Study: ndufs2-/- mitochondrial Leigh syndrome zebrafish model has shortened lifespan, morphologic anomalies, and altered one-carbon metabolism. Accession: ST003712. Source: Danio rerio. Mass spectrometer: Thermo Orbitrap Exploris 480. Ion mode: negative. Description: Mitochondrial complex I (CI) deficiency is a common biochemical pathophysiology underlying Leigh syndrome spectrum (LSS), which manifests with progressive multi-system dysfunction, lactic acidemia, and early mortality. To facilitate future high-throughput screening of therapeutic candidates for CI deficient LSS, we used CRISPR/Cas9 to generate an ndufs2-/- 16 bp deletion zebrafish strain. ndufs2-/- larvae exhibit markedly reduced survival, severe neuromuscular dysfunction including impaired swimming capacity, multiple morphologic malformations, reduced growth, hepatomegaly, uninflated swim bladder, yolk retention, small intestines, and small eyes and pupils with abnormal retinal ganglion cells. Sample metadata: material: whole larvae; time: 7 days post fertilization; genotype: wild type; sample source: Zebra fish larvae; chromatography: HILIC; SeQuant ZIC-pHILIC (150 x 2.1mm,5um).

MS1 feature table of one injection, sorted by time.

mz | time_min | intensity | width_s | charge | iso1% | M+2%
147.030 | 6.35 | 3.8e5 | 36 | - | - | -
1072.323 | 6.35 | 2.1e5 | 19 | - | - | -
977.829 | 6.35 | 1.8e5 | 14 | - | - | -
299.260 | 6.35 | 1.7e5 | 14 | - | - | -
270.253 | 6.35 | 1.7e5 | 70 | - | - | -
415.123 | 6.35 | 1.6e5 | 21 | - | - | -
661.298 | 6.35 | 1.2e5 | 23 | - | - | -
210.078 | 6.37 | 1.1e6 | 9 | - | - | -
282.253 | 6.37 | 3.8e5 | 66 | - | - | -
133.051 | 6.37 | 2.7e5 | 16 | - | - | -
232.083 | 6.37 | 2.2e5 | 10 | - | - | -
934.463 | 6.37 | 2.0e5 | 11 | - | - | -
175.062 | 6.37 | 1.7e5 | 20 | - | - | -
213.150 | 6.37 | 1.4e5 | 20 | - | - | -
143.037 | 6.37 | 1.3e5 | 16 | - | - | -
187.073 | 6.40 | 9.6e5 | 6 | - | - | -
151.062 | 6.40 | 4.9e5 | 14 | - | - | -
237.092 | 6.40 | 3.3e5 | 7 | - | - | -
241.181 | 6.40 | 1.9e5 | 11 | - | - | -
132.057 | 6.40 | 1.6e5 | 21 | - | - | -
416.139 | 6.42 | 2.2e6 | 14 | - | - | -
282.085 | 6.42 | 1.0e6 | 11 | 1 | 15 | -
98.025 | 6.42 | 2.9e5 | 19 | - | - | -
196.053 | 6.42 | 2.3e5 | 10 | - | - | -
173.046 | 6.42 | 1.7e5 | 13 | - | - | -
196.123 | 6.42 | 1.2e5 | 14 | - | - | -
144.031 | 6.44 | 6.8e5 | 7 | - | - | -
191.057 | 6.44 | 5.3e5 | 9 | - | - | -
196.060 | 6.44 | 4.4e5 | 17 | - | - | -
176.057 | 6.44 | 3.4e5 | 9 | - | - | -
95.025 | 6.44 | 3.3e5 | 33 | - | - | -
196.092 | 6.44 | 2.5e5 | 10 | - | - | -
158.083 | 6.44 | 1.7e5 | 11 | - | - | -
116.935 | 6.44 | 1.4e5 | 24 | - | - | -
150.068 | 6.47 | 6.8e5 | 23 | - | - | -
176.003 | 6.47 | 6.4e5 | 7 | - | - | -
205.036 | 6.47 | 5.6e5 | 11 | - | - | -
175.025 | 6.47 | 4.8e5 | 9 | - | - | -
344.054 | 6.47 | 4.0e5 | 6 | - | - | -
148.052 | 6.47 | 3.8e5 | 20 | - | - | -
666.146 | 6.47 | 3.5e5 | 11 | - | - | -
126.020 | 6.47 | 3.1e5 | 9 | - | - | -
176.047 | 6.47 | 2.5e5 | 22 | - | - | -
417.323 | 6.47 | 2.1e5 | 16 | - | - | -
234.029 | 6.47 | 2.0e5 | 32 | - | - | -
108.057 | 6.47 | 1.8e5 | 13 | - | - | -
81.046 | 6.47 | 1.6e5 | 10 | - | - | -
442.279 | 6.47 | 1.5e5 | 11 | - | - | -
358.174 | 6.47 | 1.5e5 | 14 | - | - | -
322.072 | 6.49 | 6.1e5 | 6 | - | - | -
259.069 | 6.49 | 5.2e5 | 21 | - | - | -
150.042 | 6.49 | 3.5e5 | 7 | - | - | -
781.864 | 6.49 | 3.3e5 | 14 | - | - | -
185.010 | 6.49 | 3.0e5 | 20 | - | - | -
126.988 | 6.49 | 2.8e5 | 6 | - | - | -
298.248 | 6.49 | 2.3e5 | 14 | - | - | -
407.161 | 6.49 | 2.1e5 | 21 | - | - | -
453.091 | 6.49 | 1.9e5 | 26 | - | - | -
328.073 | 6.49 | 1.9e5 | 10 | - | - | -
255.197 | 6.49 | 1.8e5 | 40 | - | - | -
173.119 | 6.49 | 1.5e5 | 7 | - | - | -
636.204 | 6.49 | 1.5e5 | 7 | - | - | -
97.030 | 6.49 | 1.2e5 | 16 | - | - | -
203.020 | 6.51 | 1.2e6 | 11 | 1 | 11 | -
386.121 | 6.51 | 4.8e5 | 14 | - | - | -
114.937 | 6.51 | 3.0e5 | 54 | - | - | -
612.821 | 6.51 | 2.0e5 | 16 | - | - | -
359.231 | 6.51 | 1.7e5 | 16 | - | - | -
712.359 | 6.51 | 1.6e5 | 23 | - | - | -
807.421 | 6.51 | 1.3e5 | 9 | - | - | -
196.078 | 6.54 | 1.4e6 | 24 | 1 | 14 | -
155.002 | 6.54 | 1.3e6 | 30 | - | - | -
301.141 | 6.54 | 3.7e5 | 11 | - | - | -
168.078 | 6.54 | 2.9e5 | 7 | - | - | -
115.004 | 6.54 | 2.5e5 | 11 | - | - | -
417.141 | 6.54 | 1.2e5 | 23 | - | - | -
708.131 | 6.54 | 1.2e5 | 14 | - | - | -
218.055 | 6.56 | 9.6e5 | 19 | - | - | -
228.994 | 6.56 | 7.4e5 | 7 | - | - | -
162.078 | 6.56 | 2.3e5 | 9 | - | - | -
473.094 | 6.56 | 2.3e5 | 10 | - | - | -
489.068 | 6.56 | 1.5e5 | 16 | - | - | -
475.073 | 6.56 | 1.4e5 | 7 | - | - | -
360.079 | 6.56 | 1.4e5 | 7 | - | - | -
683.795 | 6.56 | 1.4e5 | 14 | - | - | -
513.113 | 6.56 | 1.3e5 | 10 | - | - | -
255.238 | 6.56 | 1.2e5 | 43 | - | - | -
201.125 | 6.59 | 4.7e5 | 11 | - | - | -
782.366 | 6.59 | 3.4e5 | 9 | - | - | -
267.234 | 6.59 | 2.0e5 | 192 | - | - | -
316.032 | 6.59 | 2.0e5 | 14 | - | - | -
197.070 | 6.61 | 2.0e6 | 7 | - | - | -
388.100 | 6.61 | 1.1e6 | 19 | 1 | 15 | -
165.020 | 6.61 | 9.4e5 | 20 | - | - | -
254.032 | 6.61 | 5.5e5 | 10 | - | - | -
612.319 | 6.61 | 2.6e5 | 13 | - | - | -
398.035 | 6.61 | 1.4e5 | 10 | - | - | -
630.325 | 6.63 | 9.9e5 | 20 | 2 | 53 | -
256.029 | 6.63 | 1.7e5 | 17 | - | - | -
184.011 | 6.66 | 1.2e6 | 9 | 1 | 7 | -
166.037 | 6.66 | 4.5e5 | 10 | - | - | -
463.184 | 6.66 | 2.2e5 | 10 | - | - | -
157.037 | 6.68 | 3.5e5 | 6 | - | - | -
711.857 | 6.68 | 2.5e5 | 17 | - | - | -
248.151 | 6.68 | 2.4e5 | 11 | - | - | -
329.220 | 6.68 | 1.7e5 | 26 | - | - | -
176.981 | 6.68 | 1.5e5 | 30 | - | - | -
187.073 | 6.71 | 1.7e6 | 9 | 1 | 7 | -
146.083 | 6.71 | 7.2e5 | 6 | - | - | -
144.067 | 6.71 | 4.1e5 | 11 | - | - | -
294.994 | 6.71 | 3.5e5 | 14 | - | - | -
343.073 | 6.71 | 2.3e5 | 11 | - | - | -
591.316 | 6.71 | 1.3e5 | 9 | - | - | -
236.993 | 6.71 | 1.1e5 | 19 | - | - | -
217.003 | 6.73 | 2.2e6 | 13 | 1 | 7 | -
146.046 | 6.73 | 2.0e6 | 6 | 1 | 7 | -
165.020 | 6.73 | 1.3e6 | 7 | - | - | -
258.183 | 6.73 | 5.2e5 | 16 | 1 | 16 | -
689.306 | 6.73 | 2.2e5 | 13 | 2 | 59 | -
219.099 | 6.73 | 2.0e5 | 9 | - | - | -
174.114 | 6.73 | 1.7e5 | 13 | - | - | -
223.020 | 6.73 | 1.7e5 | 26 | - | - | -
159.078 | 6.75 | 9.9e5 | 9 | - | - | -
157.037 | 6.75 | 9.2e5 | 9 | - | - | -
202.027 | 6.75 | 5.0e5 | 20 | 1 | 19 | 12
126.020 | 6.75 | 1.8e5 | 13 | - | - | -
309.171 | 6.75 | 1.6e5 | 63 | - | - | -
175.062 | 6.75 | 1.2e5 | 40 | - | - | -
112.986 | 6.78 | 1.3e6 | 186 | - | - | -
184.011 | 6.78 | 1.2e6 | 14 | - | - | -
146.083 | 6.78 | 1.1e6 | 6 | 1 | 7 | -
256.060 | 6.78 | 5.1e5 | 13 | - | - | -
116.036 | 6.78 | 3.7e5 | 16 | - | - | -
308.082 | 6.78 | 3.7e5 | 11 | - | - | -
203.104 | 6.78 | 3.4e5 | 11 | - | - | -
190.036 | 6.78 | 2.4e5 | 51 | - | - | -
338.074 | 6.78 | 2.4e5 | 9 | - | - | -
144.031 | 6.78 | 2.2e5 | 14 | - | - | -
89.024 | 6.78 | 2.1e5 | 6 | - | - | -
203.068 | 6.78 | 1.9e5 | 11 | - | - | -
187.109 | 6.78 | 1.6e5 | 10 | - | - | -
237.089 | 6.78 | 1.3e5 | 9 | - | - | -
320.063 | 6.78 | 1.2e5 | 19 | - | - | -
217.003 | 6.80 | 2.2e6 | 10 | - | - | -
189.088 | 6.80 | 6.0e5 | 9 | - | - | -
176.003 | 6.80 | 2.5e5 | 10 | - | - | -
255.110 | 6.80 | 2.4e5 | 9 | - | - | -
201.114 | 6.80 | 2.2e5 | 13 | - | - | -
341.172 | 6.80 | 2.0e5 | 9 | - | - | -
258.057 | 6.80 | 1.5e5 | 13 | - | - | -
671.804 | 6.80 | 1.4e5 | 17 | 2 | 76 | -
299.007 | 6.80 | 1.4e5 | 21 | - | - | -
262.070 | 6.82 | 5.1e5 | 11 | 1 | 14 | -
191.057 | 6.82 | 4.2e5 | 13 | - | - | -
238.026 | 6.82 | 2.4e5 | 11 | - | - | -
278.044 | 6.82 | 2.0e5 | 9 | - | - | -
221.067 | 6.82 | 1.9e5 | 26 | - | - | -
202.049 | 6.82 | 1.9e5 | 11 | - | - | -
163.040 | 6.82 | 1.5e5 | 13 | - | - | -
218.023 | 6.82 | 1.2e5 | 10 | - | - | -
399.097 | 6.82 | 1.2e5 | 6 | - | - | -
175.025 | 6.85 | 3.1e5 | 13 | - | - | -
182.057 | 6.85 | 2.4e5 | 10 | - | - | -
453.178 | 6.85 | 2.1e5 | 10 | - | - | -
127.002 | 6.85 | 2.1e5 | 23 | - | - | -
303.132 | 6.85 | 1.6e5 | 9 | - | - | -
165.994 | 6.85 | 1.5e5 | 9 | - | - | -
383.123 | 6.85 | 1.5e5 | 7 | - | - | -
867.460 | 6.85 | 1.2e5 | 13 | - | - | -
822.020 | 6.85 | 1.2e5 | 23 | 3 | 171 | -
165.020 | 6.87 | 2.0e6 | 14 | - | - | -
176.057 | 6.87 | 3.6e5 | 10 | - | - | -
272.055 | 6.87 | 2.3e5 | 21 | - | - | -
204.088 | 6.87 | 2.2e5 | 9 | - | - | -
373.045 | 6.87 | 1.7e5 | 7 | - | - | -
255.230 | 6.87 | 1.4e5 | 13 | - | - | -
478.242 | 6.87 | 1.2e5 | 10 | - | - | -
185.022 | 6.87 | 1.1e5 | 7 | - | - | -
155.047 | 6.90 | 1.1e6 | 9 | - | - | -
199.038 | 6.90 | 9.4e5 | 9 | - | - | -
242.221 | 6.90 | 1.4e5 | 59 | - | - | -
210.014 | 6.90 | 1.3e5 | 34 | - | - | -
292.167 | 6.90 | 1.2e5 | 11 | - | - | -
300.026 | 6.90 | 1.2e5 | 9 | - | - | -
175.073 | 6.92 | 4.3e5 | 9 | - | - | -
306.102 | 6.92 | 3.1e5 | 11 | - | - | -
286.189 | 6.92 | 1.6e5 | 14 | - | - | -
212.068 | 6.92 | 1.4e5 | 14 | - | - | -
442.213 | 6.92 | 1.3e5 | 10 | - | - | -
893.937 | 6.92 | 1.3e5 | 14 | 1 | 66 | -
689.836 | 6.92 | 1.3e5 | 14 | 2 | 71 | -
433.195 | 6.92 | 1.2e5 | 7 | - | - | -
173.057 | 6.94 | 5.1e5 | 10 | - | - | -
308.099 | 6.94 | 4.2e5 | 9 | - | - | -
231.124 | 6.94 | 2.7e5 | 9 | - | - | -
225.100 | 6.94 | 2.5e5 | 6 | - | - | -
216.099 | 6.94 | 2.1e5 | 23 | - | - | -
859.915 | 6.94 | 1.8e5 | 13 | 2 | 58 | -
216.015 | 6.94 | 1.8e5 | 41 | - | - | -
242.044 | 6.94 | 1.6e5 | 11 | - | - | -
